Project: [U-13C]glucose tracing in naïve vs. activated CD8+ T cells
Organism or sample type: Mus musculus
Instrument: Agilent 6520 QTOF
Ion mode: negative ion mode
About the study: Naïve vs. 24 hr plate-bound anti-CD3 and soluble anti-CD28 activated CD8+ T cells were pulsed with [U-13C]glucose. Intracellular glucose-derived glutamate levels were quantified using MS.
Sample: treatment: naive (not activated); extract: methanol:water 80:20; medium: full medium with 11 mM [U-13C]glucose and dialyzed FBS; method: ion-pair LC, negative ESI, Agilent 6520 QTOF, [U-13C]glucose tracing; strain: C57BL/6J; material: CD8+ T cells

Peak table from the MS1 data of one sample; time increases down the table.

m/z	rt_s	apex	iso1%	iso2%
293.000	153	1.1e3	-	-
264.996	154	1.8e3	-	-
405.010	154	1.4e3	-	-
262.997	154	1.4e3	-	-
473.010	154	1.3e3	-	-
274.995	154	1.2e3	-	-
411.010	154	1.2e3	-	-
395.007	154	1.3e3	-	-
365.020	154	1.1e3	-	-
357.003	155	1.6e3	-	-
487.017	155	1.3e3	-	-
409.009	155	1.2e3	-	-
268.999	155	1.7e3	-	-
353.009	155	1.3e3	-	-
315.006	155	1.2e3	-	-
385.008	155	1.1e3	-	-
144.996	155	2.9e3	-	-
355.013	155	2.1e3	-	-
244.994	155	2.9e3	-	-
264.999	155	1.6e3	-	-
379.000	155	1.6e3	-	-
162.996	155	1.3e3	-	-
251.002	155	1.3e3	-	-
425.010	155	1.2e3	-	-
459.014	155	1.2e3	-	-
341.007	156	2.2e3	-	-
256.999	156	1.5e3	-	-
275.000	156	1.4e3	-	-
377.006	156	1.3e3	-	-
387.012	156	1.3e3	-	-
403.015	156	1.3e3	-	-
409.006	156	1.2e3	-	-
383.013	156	1.2e3	-	-
317.005	156	1.2e3	-	-
465.017	156	1.1e3	-	-
313.004	156	1.1e3	-	-
327.001	156	1.9e3	-	-
375.007	156	1.8e3	-	-
311.002	156	1.4e3	-	-
246.999	156	1.4e3	-	-
381.011	156	1.4e3	-	-
333.009	156	1.2e3	-	-
433.015	156	1.2e3	-	-
276.998	156	2.3e3	-	-
323.010	156	2.2e3	-	-
351.009	156	1.5e3	-	-
453.016	156	1.4e3	-	-
397.008	156	1.3e3	-	-
457.012	156	1.3e3	-	-
191.009	156	1.1e3	-	-
180.987	156	1.9e3	-	-
218.992	156	1.8e3	-	-
451.020	156	1.4e3	-	-
225.002	156	1.4e3	-	-
263.001	156	1.4e3	-	-
180.991	157	1.8e3	-	-
294.993	157	1.6e3	-	-
419.017	157	1.5e3	-	-
489.013	157	1.2e3	-	-
241.008	157	2.3e3	-	-
278.995	157	1.5e3	-	-
363.011	157	1.2e3	-	-
531.012	157	1.1e3	-	-
268.996	157	1.9e3	-	-
286.999	157	1.5e3	-	-
369.006	157	1.4e3	-	-
401.016	157	1.2e3	-	-
285.002	157	1.1e3	-	-
485.017	157	1.1e3	-	-
505.016	157	1.1e3	-	-
335.007	157	1.3e3	-	-
415.012	157	1.1e3	-	-
244.993	158	3.6e3	-	-
481.011	158	1.1e3	-	-
383.013	158	1.3e3	-	-
289.007	158	1.3e3	-	-
294.999	158	1.7e3	-	-
247.003	158	1.4e3	-	-
397.005	158	1.2e3	-	-
315.002	158	1.1e3	-	-
357.007	159	1.7e3	-	-
330.998	159	1.5e3	-	-
287.004	159	1.3e3	-	-
349.011	159	1.4e3	-	-
429.009	159	1.2e3	-	-
361.005	159	1.7e3	-	-
325.005	159	1.8e3	-	-
303.002	159	1.1e3	-	-
439.014	160	1.6e3	-	-
471.019	160	1.2e3	-	-
274.997	160	1.4e3	-	-
417.014	160	1.4e3	-	-
228.999	160	1.3e3	-	-
493.011	160	1.1e3	-	-
209.005	160	2.4e3	-	-
230.998	160	1.6e3	-	-
280.999	160	1.5e3	-	-
262.997	160	1.2e3	-	-
389.009	161	1.4e3	-	-
421.014	161	1.4e3	-	-
283.006	161	1.2e3	-	-
435.020	161	1.1e3	-	-
328.997	161	1.3e3	-	-
399.016	161	1.2e3	-	-
357.004	161	1.6e3	-	-
319.005	161	1.6e3	-	-
333.009	161	1.4e3	-	-
144.042	161	1.4e3	-	-
385.007	161	1.3e3	-	-
367.008	161	1.1e3	-	-
423.009	161	1.5e3	-	-
335.003	161	1.3e3	-	-
453.011	161	1.1e3	-	-
381.007	162	1.3e3	-	-
369.004	162	1.3e3	-	-
223.012	162	1.3e3	-	-
267.004	162	1.1e3	-	-
242.994	162	1.1e3	-	-
186.996	162	1.1e3	-	-
212.998	162	1.1e3	-	-
309.003	162	2.4e3	-	-
323.011	162	1.8e3	-	-
329.002	162	1.1e3	-	-
262.998	162	1.2e3	-	-
294.998	163	1.6e3	-	-
319.001	163	1.6e3	-	-
379.004	163	1.5e3	-	-
377.006	163	1.4e3	-	-
269.000	163	1.7e3	-	-
465.018	163	1.2e3	-	-
347.007	163	1.1e3	-	-
223.008	163	1.1e3	-	-
144.997	163	3.0e3	-	-
445.017	163	1.2e3	-	-
278.993	163	1.4e3	-	-
451.014	163	1.2e3	-	-
409.008	163	1.1e3	-	-
335.007	164	1.5e3	-	-
433.016	164	1.3e3	-	-
353.013	164	1.2e3	-	-
415.013	164	1.1e3	-	-
286.999	164	1.4e3	-	-
182.990	164	3.5e3	-	-
399.012	164	1.1e3	-	-
381.010	164	1.1e3	-	-
315.005	164	1.1e3	-	-
230.997	164	1.4e3	-	-
224.999	164	1.3e3	-	-
441.009	164	1.3e3	-	-
431.011	164	1.3e3	-	-
273.015	165	1.6e3	-	-
281.000	165	1.4e3	-	-
455.016	165	1.4e3	-	-
347.003	165	1.3e3	-	-
150.998	165	1.3e3	-	-
363.008	165	1.2e3	-	-
313.005	165	1.2e3	-	-
263.002	165	1.3e3	-	-
367.011	165	1.4e3	-	-
252.997	165	1.4e3	-	-
403.010	165	1.3e3	-	-
413.012	165	1.2e3	-	-
280.997	166	1.5e3	-	-
331.000	166	1.6e3	-	-
191.005	166	1.1e3	-	-
333.007	166	1.5e3	-	-
495.019	166	1.1e3	-	-
395.006	166	1.3e3	-	-
283.004	166	1.3e3	-	-
341.005	167	1.9e3	-	-
379.004	167	1.5e3	-	-
301.008	167	1.5e3	-	-
401.012	167	1.5e3	-	-
317.004	167	1.4e3	-	-
331.004	167	1.3e3	-	-
371.008	167	1.3e3	-	-
328.999	167	1.3e3	-	-
299.004	167	1.2e3	-	-
397.011	167	1.3e3	-	-
353.017	168	1.3e3	-	-
419.018	168	1.3e3	-	-
327.004	168	1.3e3	-	-
445.011	168	1.1e3	-	-
427.010	168	1.1e3	-	-
357.006	168	1.9e3	-	-
273.014	169	1.5e3	-	-
313.002	169	1.4e3	-	-
443.013	169	1.2e3	-	-
264.995	169	1.7e3	-	-
168.995	169	1.3e3	-	-
475.013	169	1.1e3	-	-
425.012	169	1.1e3	-	-
301.011	169	1.6e3	-	-
287.006	169	1.4e3	-	-
409.006	169	1.3e3	-	-
449.015	169	1.2e3	-	-
433.012	169	1.2e3	-	-
274.999	169	1.2e3	-	-
191.007	169	1.1e3	-	-
473.012	169	1.2e3	-	-
327.000	170	1.5e3	-	-
493.017	170	1.1e3	-	-
487.016	170	1.3e3	-	-
238.997	170	1.3e3	-	-
489.015	170	1.2e3	-	-
311.003	170	1.1e3	-	-
305.011	171	1.5e3	-	-
231.000	171	1.4e3	-	-
455.012	171	1.4e3	-	-
313.006	171	1.1e3	-	-
321.008	171	1.6e3	-	-
335.007	171	1.5e3	-	-
247.001	171	1.4e3	-	-
287.000	171	1.2e3	-	-
433.014	171	1.2e3	-	-
236.996	171	1.1e3	-	-
223.013	171	1.1e3	-	-
385.005	171	1.3e3	-	-
373.008	171	2.3e3	-	-
301.008	171	1.4e3	-	-
329.002	171	1.4e3	-	-
331.000	171	1.3e3	-	-
337.011	171	1.6e3	-	-
453.014	171	1.4e3	-	-
367.007	172	1.3e3	-	-
251.002	172	1.3e3	-	-
439.009	172	1.2e3	-	-
363.014	172	1.2e3	-	-
477.012	172	1.1e3	-	-
345.003	172	1.3e3	-	-
253.001	172	1.2e3	-	-
467.016	172	1.2e3	-	-
271.008	172	1.1e3	-	-
397.007	172	1.2e3	-	-
501.021	172	1.2e3	-	-
223.008	172	1.1e3	-	-
319.005	173	1.7e3	-	-
463.016	173	1.1e3	-	-
455.017	173	1.4e3	-	-
274.998	173	1.2e3	-	-
375.007	173	1.8e3	-	-
247.003	173	1.3e3	-	-
441.008	173	1.2e3	-	-
393.007	173	1.9e3	16	-
349.007	173	1.2e3	-	-
429.011	173	1.2e3	-	-
180.988	174	1.7e3	-	-
264.993	174	1.5e3	-	-
294.998	174	1.5e3	-	-
278.992	174	1.5e3	-	-
407.008	174	1.4e3	-	-
399.013	174	1.2e3	-	-
285.002	174	1.2e3	-	-
381.006	174	1.4e3	-	-
369.004	174	1.4e3	-	-
451.018	174	1.3e3	-	-
238.996	174	1.2e3	-	-
431.009	174	1.2e3	-	-
287.001	174	1.1e3	-	-
435.017	174	1.3e3	-	-
228.998	174	1.2e3	-	-
411.010	174	1.3e3	-	-
212.996	174	1.2e3	-	-
307.006	175	1.4e3	-	-
256.998	175	1.4e3	-	-
129.019	175	1.1e3	-	-
313.000	175	1.2e3	-	-
403.014	175	1.5e3	-	-
413.012	175	1.3e3	-	-
419.013	175	1.3e3	-	-
335.002	175	1.3e3	-	-
315.004	175	1.2e3	-	-
387.012	175	1.4e3	-	-
329.004	175	1.3e3	-	-
519.023	175	1.1e3	-	-
435.013	176	1.5e3	-	-
439.020	176	1.2e3	-	-
345.007	176	1.2e3	-	-
331.008	176	1.1e3	-	-
351.006	176	1.7e3	-	-
369.008	176	1.4e3	-	-
385.013	176	1.2e3	-	-
295.000	176	1.4e3	-	-
168.995	176	1.4e3	-	-
339.006	176	1.9e3	-	-
301.005	176	1.6e3	-	-
397.010	176	1.2e3	-	-
223.012	176	1.1e3	-	-
465.016	176	1.1e3	-	-
369.004	177	1.4e3	-	-
275.000	177	1.4e3	-	-
451.014	177	1.3e3	-	-
236.994	177	1.2e3	-	-
443.011	177	1.2e3	-	-
256.996	177	1.2e3	-	-
273.015	177	1.7e3	-	-
395.005	177	1.3e3	-	-
463.017	177	1.2e3	-	-
280.999	177	1.4e3	-	-
257.001	177	1.3e3	-	-
252.996	177	1.2e3	-	-
459.013	177	1.2e3	-	-
349.011	177	1.1e3	-	-
321.006	177	1.4e3	-	-
427.011	177	1.3e3	-	-
263.001	177	1.2e3	-	-
485.016	177	1.1e3	-	-
469.017	178	1.5e3	-	-
307.009	178	1.3e3	-	-
317.004	178	1.2e3	-	-
499.021	178	1.1e3	-	-
359.004	178	1.7e3	-	-
313.003	178	1.1e3	-	-
287.002	178	1.3e3	-	-
207.003	178	1.1e3	-	-
264.997	179	1.9e3	-	-
331.002	179	1.3e3	-	-
365.008	179	1.1e3	-	-
241.008	179	1.8e3	-	-
319.002	179	1.8e3	-	-
162.992	179	1.7e3	-	-
251.003	179	1.3e3	-	-
191.006	179	1.1e3	-	-
431.006	179	1.1e3	-	-
345.003	179	1.4e3	-	-
315.007	179	1.3e3	-	-
256.997	179	1.2e3	-	-
303.006	179	1.2e3	-	-
150.998	179	1.2e3	-	-
397.002	179	1.1e3	-	-
339.008	180	1.8e3	-	-
325.005	180	1.6e3	-	-
441.007	180	1.3e3	-	-
417.010	180	1.3e3	-	-
271.007	180	1.2e3	-	-
439.021	180	1.1e3	-	-
341.006	180	2.1e3	-	-
375.005	180	1.9e3	-	-
393.005	180	1.6e3	-	-
451.019	180	1.4e3	-	-
349.009	180	1.2e3	-	-
405.013	180	1.6e3	-	-
225.002	180	1.2e3	-	-
285.004	180	1.2e3	-	-
246.998	181	1.3e3	-	-
363.009	181	1.3e3	-	-
301.011	181	1.6e3	-	-
377.006	181	1.3e3	-	-
433.019	181	1.1e3	-	-
387.014	181	1.3e3	-	-
230.999	181	1.3e3	-	-
455.015	181	1.5e3	-	-
252.998	181	1.1e3	-	-
321.007	181	1.5e3	-	-
278.996	181	1.4e3	-	-
238.995	181	1.2e3	-	-
280.998	182	1.4e3	-	-
457.014	182	1.3e3	-	-
481.013	182	1.1e3	-	-
236.995	182	1.1e3	-	-
449.016	182	1.1e3	-	-
479.021	182	1.1e3	-	-
247.002	182	1.4e3	-	-
393.009	182	1.5e3	-	-
387.018	182	1.2e3	-	-
419.015	182	1.5e3	-	-
417.014	182	1.4e3	-	-
281.003	182	1.3e3	-	-
299.007	182	1.3e3	-	-
409.006	183	1.4e3	-	-
252.997	183	1.1e3	-	-
449.010	183	1.1e3	-	-
283.006	183	1.1e3	-	-
445.008	183	1.1e3	-	-
389.009	183	1.3e3	-	-
236.990	183	1.1e3	-	-
264.998	183	2.0e3	-	-
294.997	183	1.4e3	-	-
273.012	184	1.3e3	-	-
441.009	184	1.3e3	-	-
427.014	184	1.2e3	-	-
329.000	184	1.4e3	-	-
409.000	184	1.2e3	-	-
367.009	184	1.2e3	-	-
285.001	184	1.4e3	-	-
333.010	185	1.5e3	-	-
299.003	185	1.1e3	-	-
278.994	185	1.5e3	-	-
313.002	185	1.1e3	-	-
273.016	185	1.5e3	-	-
455.010	185	1.5e3	-	-
429.006	185	1.2e3	-	-
305.010	185	1.7e3	-	-
453.016	185	1.3e3	-	-
228.999	185	1.2e3	-	-
267.112	185	1.2e3	-	-
253.001	185	1.1e3	-	-
385.009	186	1.4e3	-	-
279.060	186	1.2e3	-	-
223.012	186	1.2e3	-	-
